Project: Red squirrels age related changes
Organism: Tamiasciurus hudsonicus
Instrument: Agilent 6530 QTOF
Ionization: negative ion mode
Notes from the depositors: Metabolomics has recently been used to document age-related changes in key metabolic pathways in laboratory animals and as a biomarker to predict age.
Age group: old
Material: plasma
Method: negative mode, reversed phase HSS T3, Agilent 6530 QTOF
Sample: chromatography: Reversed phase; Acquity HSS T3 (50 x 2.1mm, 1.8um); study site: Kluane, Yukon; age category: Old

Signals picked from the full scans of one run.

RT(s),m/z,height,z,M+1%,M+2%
1399,746.516,2.9e3,1,72,28
1399,721.497,2.7e3,1,54,64
1399,355.284,2.4e3,1,28,-
1399,459.214,2.1e3,-,-,-
1399,359.294,1.9e3,-,-,-
1399,890.561,1.6e3,-,-,-
1399,424.229,1.4e3,-,-,-
1399,627.222,1.3e3,-,-,-
1399,866.557,2.2e3,-,-,-
1399,134.889,1.8e3,-,-,-
1399,890.546,1.8e3,1,88,-
1399,423.231,1.6e3,-,-,-
1399,528.256,1.4e3,1,32,-
1399,801.544,1.3e3,-,-,-
1399,741.523,1.3e3,-,-,-
1400,930.567,6.8e3,1,51,-
1400,774.530,5.3e3,1,53,26
1400,756.517,2.7e3,1,49,-
1400,758.525,1.4e3,-,-,-
1400,685.478,1.3e3,1,48,-
1400,912.562,3.1e3,1,50,-
1400,920.558,2.9e3,1,47,42
1400,693.492,2.0e3,1,63,-
1400,428.183,1.7e3,-,-,-
1401,986.535,1.5e3,-,-,-
1402,650.440,1.5e3,-,-,-
1402,904.579,2.8e3,1,48,-
1402,826.544,1.7e3,1,72,-
1402,467.327,1.4e3,-,-,-
1403,836.564,6.6e3,1,50,-
1403,901.562,3.7e3,-,-,-
1403,412.192,1.6e3,-,-,-
1403,996.541,2.4e3,1,67,41
1404,491.360,6.5e3,1,42,19
1404,159.947,2.4e3,-,-,-
1404,428.189,2.3e3,1,34,-
1404,773.519,2.2e3,-,-,-
1404,171.947,1.6e3,-,-,-
1404,449.314,1.4e3,1,39,-
1404,281.248,1.3e3,-,-,-
1404,129.936,7.3e3,-,-,-
1404,173.958,7.1e3,-,-,-
1404,231.931,4.3e3,-,-,-
1404,203.972,3.0e3,-,-,-
1404,457.230,2.0e3,-,-,-
1404,187.941,1.6e3,-,-,-
1404,794.530,1.5e3,1,54,-
1404,454.206,1.4e3,-,-,-
1404,159.977,1.2e3,-,-,-
1405,569.338,1.3e3,-,-,-
1405,716.493,1.3e3,1,67,-
1405,806.514,5.3e3,1,56,-
1405,952.537,2.2e3,1,78,-
1405,691.484,2.1e3,1,54,-
1405,462.371,1.4e3,-,-,-
1405,776.544,1.4e3,1,60,-
1406,832.555,4.8e3,1,51,-
1406,822.549,1.5e3,1,52,-
1406,711.506,1.4e3,1,45,30
1407,470.234,4.5e3,1,36,-
1407,297.280,4.0e3,-,-,-
1407,874.564,2.3e3,-,-,-
1407,821.572,2.0e3,-,-,-
1407,335.296,1.7e3,-,-,-
1407,870.578,1.9e3,-,-,-
1407,770.528,1.8e3,1,53,-
1407,484.218,1.7e3,-,-,-
1407,892.567,1.7e3,-,-,-
1407,890.579,1.6e3,-,-,-
1408,954.562,3.3e3,1,50,-
1408,876.554,3.2e3,1,58,75
1408,872.568,2.8e3,-,-,-
1408,569.342,1.4e3,-,-,-
1408,944.552,1.3e3,1,66,-
1409,593.406,3.0e3,-,-,-
1409,866.560,2.7e3,1,58,-
1409,583.367,1.5e3,-,-,-
1409,926.540,3.0e3,-,-,-
1409,207.924,1.7e3,-,-,-
1409,740.512,1.4e3,-,-,-
1409,849.547,1.4e3,-,-,-
1409,215.958,1.2e3,-,-,-
1410,910.551,4.0e3,1,53,-
1410,832.537,3.1e3,-,-,-
1410,462.371,2.7e3,-,-,-
1410,423.228,2.2e3,1,22,-
1410,463.374,1.4e3,-,-,-
1410,978.533,1.3e3,1,66,60
1410,835.539,1.5e3,-,-,-
1411,362.946,5.1e3,1,27,-
1411,348.946,2.6e3,-,-,-
1411,717.491,1.3e3,-,-,-
1411,121.905,1.6e3,-,-,-
1412,830.560,2.6e3,-,-,-
1412,115.956,1.7e3,-,-,-
1412,988.525,1.8e3,1,56,-
1413,998.556,5.1e3,-,-,-
1413,920.546,3.8e3,1,59,56
1413,619.420,2.5e3,1,53,-
1413,948.533,1.8e3,1,68,35
1413,866.577,1.5e3,-,-,-
1414,756.518,1.8e3,-,-,-
1414,933.564,1.4e3,-,-,-
1414,693.496,3.9e3,1,44,-
1414,607.392,2.9e3,1,38,25
1414,760.546,2.6e3,1,70,32
1414,992.538,1.7e3,-,-,-
1414,597.357,1.7e3,1,37,-
1415,695.511,2.2e3,-,-,-
1415,685.475,1.5e3,-,-,-
1415,831.566,1.2e3,-,-,-
1416,758.537,5.8e3,1,51,-
1416,770.542,2.3e3,1,49,-
1416,982.562,2.9e3,1,58,24
1417,497.338,2.5e3,1,26,32
1417,904.551,2.5e3,1,50,53
1417,461.364,1.9e3,-,-,-
1417,462.369,1.7e3,-,-,-
1417,778.569,3.5e3,1,41,-
1417,348.944,2.1e3,-,-,-
1417,732.562,2.0e3,1,41,-
1417,850.559,1.5e3,-,-,-
1418,798.534,3.3e3,1,51,-
1418,768.538,2.0e3,1,41,-
1418,928.552,1.5e3,-,-,-
1418,972.530,1.4e3,1,55,-
1418,910.569,1.7e3,1,67,-
1419,954.566,6.6e3,1,56,-
1419,876.557,5.7e3,1,57,52
1419,808.529,1.7e3,1,54,53
1419,677.500,1.6e3,1,46,-
1419,898.579,1.4e3,-,-,-
1419,102.945,1.4e3,-,-,-
1419,938.575,2.2e3,1,61,37
1419,782.534,1.5e3,1,59,-
1420,787.521,2.0e3,1,62,-
1420,379.283,3.6e3,1,28,-
1420,440.225,3.6e3,-,-,-
1420,750.548,2.9e3,1,60,-
1420,709.506,2.4e3,-,-,-
1420,683.466,2.1e3,1,57,-
1420,629.238,1.9e3,1,62,-
1420,787.527,1.8e3,1,69,-
1420,470.265,1.7e3,-,-,-
1420,749.547,1.5e3,-,-,-
1420,441.234,1.5e3,-,-,-
1420,430.197,1.4e3,-,-,-
1421,459.226,3.9e3,1,24,38
1421,498.230,3.6e3,1,45,-
1421,615.236,2.0e3,1,48,-
1421,474.222,1.8e3,-,-,-
1421,794.534,1.4e3,1,50,-
1421,840.540,4.1e3,1,59,-
1421,908.539,1.4e3,1,76,-
1421,694.494,1.3e3,-,-,-
1423,876.582,3.7e3,1,56,-
1423,864.590,4.1e3,1,45,-
1423,652.456,3.8e3,1,49,-
1423,902.538,2.4e3,-,-,-
1424,980.548,3.0e3,-,-,-
1424,487.306,1.5e3,1,43,-
1424,872.596,3.7e3,1,53,-
1424,752.544,3.4e3,1,39,52
1424,878.570,2.4e3,-,-,-
1424,956.581,2.0e3,1,58,-
1425,337.311,7.6e3,1,27,-
1425,762.569,6.3e3,1,47,-
1425,510.265,5.4e3,1,36,16
1425,557.458,2.8e3,1,38,-
1425,684.409,1.3e3,-,-,-
1426,772.553,4.1e3,1,50,22
1426,884.563,2.2e3,-,-,-
1426,718.504,1.8e3,-,-,-
1426,803.515,1.4e3,1,59,-
1426,813.536,4.7e3,1,56,-
1426,735.521,4.5e3,1,51,51
1426,881.530,2.0e3,1,62,-
1426,742.537,1.4e3,-,-,-
1427,822.561,2.4e3,-,-,-
1427,936.557,1.8e3,1,60,-
1427,981.551,1.8e3,-,-,-
1427,903.542,1.5e3,1,90,44
1428,906.610,1.4e3,-,-,-
1428,974.538,1.3e3,1,55,-
1428,848.598,3.8e3,1,47,21
1428,970.521,1.3e3,-,-,-
1428,616.515,1.3e3,-,-,-
1428,896.586,1.3e3,1,65,58
1429,765.575,6.4e3,1,52,17
1429,760.555,6.4e3,1,42,-
1429,833.552,2.3e3,-,-,-
1429,755.543,1.5e3,-,-,-
1430,611.408,5.8e3,1,39,42
1430,750.529,3.2e3,1,48,49
1430,890.600,2.3e3,-,-,-
1430,433.235,1.4e3,-,-,-
1430,714.550,1.3e3,-,-,-
1430,283.264,1.3e3,-,-,-
1430,595.289,5.4e3,1,35,-
1430,820.568,3.1e3,1,54,50
